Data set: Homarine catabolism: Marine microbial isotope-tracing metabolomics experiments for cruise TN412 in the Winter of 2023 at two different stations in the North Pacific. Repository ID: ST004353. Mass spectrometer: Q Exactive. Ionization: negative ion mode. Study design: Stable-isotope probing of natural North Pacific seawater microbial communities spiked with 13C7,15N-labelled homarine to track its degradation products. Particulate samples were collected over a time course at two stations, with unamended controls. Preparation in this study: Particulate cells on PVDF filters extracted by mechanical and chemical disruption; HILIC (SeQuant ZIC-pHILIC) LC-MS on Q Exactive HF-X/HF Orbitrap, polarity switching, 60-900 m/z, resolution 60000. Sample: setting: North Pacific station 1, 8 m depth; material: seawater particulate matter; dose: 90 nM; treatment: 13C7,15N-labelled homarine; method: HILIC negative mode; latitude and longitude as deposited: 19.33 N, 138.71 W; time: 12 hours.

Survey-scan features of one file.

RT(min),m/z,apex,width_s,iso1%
23.56,169.061,2.7e4,10,-
23.58,330.891,4.4e4,16,-
23.58,240.950,3.9e4,20,-
23.58,228.070,3.7e4,13,-
23.58,113.023,3.6e4,13,-
23.59,438.866,8.1e4,14,-
23.59,84.044,4.0e4,7,-
23.59,158.046,3.4e4,9,-
23.61,291.896,1.1e5,15,-
23.61,311.892,1.0e5,10,-
23.61,500.816,7.3e4,14,-
23.61,336.889,4.0e4,8,-
23.61,96.027,3.9e4,9,-
23.61,355.873,3.8e4,8,-
23.63,88.003,5.1e4,24,-
23.63,124.039,4.0e4,16,-
23.63,502.827,3.1e4,7,-
23.64,214.080,1.2e5,13,-
23.64,344.878,1.1e5,10,-
23.64,386.881,1.0e5,9,-
23.64,408.856,7.1e4,10,-
23.64,460.841,4.2e4,5,-
23.64,396.862,4.1e4,8,-
23.66,417.856,1.1e5,10,-
23.66,399.871,1.1e5,10,-
23.66,450.842,9.0e4,11,-
23.66,537.824,8.8e4,5,-
23.66,333.899,7.3e4,9,-
23.66,379.875,3.9e4,11,-
23.66,195.088,3.4e4,8,-
23.67,505.835,1.2e5,9,-
23.67,100.003,1.2e5,18,-
23.67,364.874,1.1e5,10,-
23.67,485.839,7.9e4,9,-
23.67,366.885,7.4e4,8,-
23.67,346.889,6.5e4,11,-
23.67,439.863,6.5e4,8,-
23.67,470.838,4.9e4,12,-
23.67,165.030,4.6e4,8,-
23.67,143.035,3.5e4,6,-
